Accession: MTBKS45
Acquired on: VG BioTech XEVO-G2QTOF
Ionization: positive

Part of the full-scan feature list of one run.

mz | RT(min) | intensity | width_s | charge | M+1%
527.443 | 11.19 | 3.4e2 | 1 | - | -
666.260 | 11.19 | 2.9e2 | 1 | - | -
271.190 | 11.19 | 6.0e2 | 1 | - | -
1279.490 | 11.19 | 5.0e2 | 1 | - | -
653.261 | 11.19 | 4.5e2 | 1 | 1 | 60
661.238 | 11.19 | 3.2e2 | 2 | - | -
615.407 | 11.19 | 2.7e2 | 1 | - | -
665.259 | 11.19 | 4.0e2 | 2 | - | -
375.216 | 11.19 | 3.8e2 | 2 | - | -
665.271 | 11.19 | 5.0e2 | 1 | - | -
158.096 | 11.19 | 3.7e2 | 2 | - | -
1243.538 | 11.19 | 6.0e2 | 1 | - | -
1280.497 | 11.20 | 5.1e2 | 2 | 1 | 62
487.366 | 11.20 | 4.7e2 | 2 | - | -
658.508 | 11.20 | 3.4e2 | 1 | - | -
527.436 | 11.20 | 2.7e2 | 2 | - | -
229.138 | 11.20 | 2.7e2 | 1 | - | -
548.361 | 11.20 | 3.1e2 | 1 | - | -
102.126 | 11.20 | 2.9e2 | 1 | - | -
421.345 | 11.20 | 2.9e2 | 1 | - | -
669.245 | 11.20 | 2.6e2 | 1 | - | -
207.161 | 11.20 | 3.3e2 | 1 | - | -
793.254 | 11.20 | 3.8e2 | 1 | - | -
679.436 | 11.21 | 5.2e2 | 1 | - | -
1241.557 | 11.21 | 3.8e2 | 1 | - | -
338.336 | 11.21 | 2.8e2 | 1 | - | -
400.310 | 11.21 | 2.7e2 | 1 | - | -
182.196 | 11.21 | 2.9e2 | 0 | - | -
242.283 | 11.21 | 2.6e2 | 1 | - | -
570.456 | 11.22 | 5.9e2 | 3 | 1 | 29
614.486 | 11.22 | 5.0e2 | 3 | - | -
170.101 | 11.22 | 3.1e2 | 2 | - | -
444.345 | 11.22 | 3.0e2 | 1 | - | -
794.262 | 11.22 | 2.8e2 | 1 | - | -
793.233 | 11.22 | 2.6e2 | 1 | - | -
377.329 | 11.22 | 3.3e2 | 4 | - | -
289.145 | 11.22 | 2.7e2 | 2 | - | -
483.411 | 11.22 | 2.9e2 | 3 | - | -
265.252 | 11.23 | 3.7e2 | 2 | - | -
527.430 | 11.23 | 2.9e2 | 2 | - | -
570.466 | 11.25 | 4.6e2 | 2 | - | -
375.208 | 11.25 | 4.3e2 | 2 | - | -
679.448 | 11.25 | 3.8e2 | 3 | - | -
592.393 | 11.25 | 3.1e2 | 4 | - | -
635.421 | 11.25 | 6.2e2 | 2 | - | -
182.190 | 11.25 | 4.1e2 | 4 | - | -
438.372 | 11.25 | 2.8e2 | 1 | - | -
229.143 | 11.26 | 5.4e2 | 3 | - | -
102.128 | 11.26 | 3.2e2 | 4 | - | -
284.294 | 11.26 | 4.5e2 | 1 | - | -
249.212 | 11.26 | 2.7e2 | 2 | - | -
680.446 | 11.27 | 3.0e2 | 3 | - | -
591.260 | 11.27 | 3.0e2 | 0 | - | -
571.460 | 11.27 | 2.9e2 | 1 | - | -
273.169 | 11.27 | 6.3e2 | 5 | - | -
229.140 | 11.27 | 4.2e2 | 1 | - | -
217.106 | 11.27 | 3.6e2 | 1 | - | -
245.116 | 11.27 | 5.7e2 | 4 | - | -
130.159 | 11.27 | 3.2e2 | 3 | - | -
232.015 | 11.27 | 2.7e2 | 4 | - | -
526.445 | 11.28 | 3.9e2 | 1 | - | -
658.510 | 11.28 | 3.2e2 | 2 | 1 | 48
280.097 | 11.28 | 2.6e2 | 1 | - | -
538.166 | 11.28 | 4.6e2 | 1 | - | -
354.287 | 11.28 | 2.8e2 | 2 | - | -
215.126 | 11.28 | 5.2e2 | 5 | - | -
537.166 | 11.28 | 6.6e2 | 3 | - | -
229.142 | 11.28 | 5.5e2 | 3 | - | -
270.282 | 11.28 | 4.6e2 | 1 | - | -
559.088 | 11.28 | 5.7e2 | 1 | - | -
526.434 | 11.28 | 5.5e2 | 1 | - | -
559.107 | 11.28 | 3.5e2 | 1 | - | -
487.364 | 11.28 | 3.0e2 | 1 | - | -
767.495 | 11.28 | 2.8e2 | 1 | 1 | 48
538.162 | 11.29 | 4.4e2 | 2 | - | -
443.327 | 11.29 | 3.7e2 | 2 | - | -
504.342 | 11.29 | 3.2e2 | 2 | - | -
635.408 | 11.29 | 5.4e2 | 1 | 1 | 62
723.460 | 11.29 | 3.6e2 | 1 | - | -
614.478 | 11.29 | 3.1e2 | 1 | - | -
459.300 | 11.29 | 4.4e2 | 1 | - | -
102.126 | 11.29 | 3.1e2 | 0 | - | -
621.283 | 11.29 | 2.6e2 | 1 | - | -
173.076 | 11.29 | 2.9e2 | 1 | - | -
679.438 | 11.30 | 6.0e2 | 4 | - | -
482.405 | 11.30 | 4.8e2 | 1 | - | -
171.155 | 11.30 | 3.3e2 | 1 | - | -
115.085 | 11.30 | 2.7e2 | 2 | - | -
621.269 | 11.30 | 4.4e2 | 1 | - | -
429.244 | 11.30 | 4.4e2 | 0 | 1 | 31
354.283 | 11.30 | 3.1e2 | 1 | - | -
679.448 | 11.30 | 4.8e2 | 1 | - | -
504.349 | 11.30 | 3.4e2 | 1 | - | -
231.097 | 11.30 | 3.1e2 | 1 | - | -
262.181 | 11.30 | 2.7e2 | 1 | - | -
170.097 | 11.30 | 5.1e2 | 1 | - | -
217.108 | 11.31 | 3.0e2 | 1 | - | -
355.286 | 11.31 | 2.6e2 | 1 | - | -
429.236 | 11.31 | 4.3e2 | 0 | - | -
482.404 | 11.31 | 4.1e2 | 3 | - | -
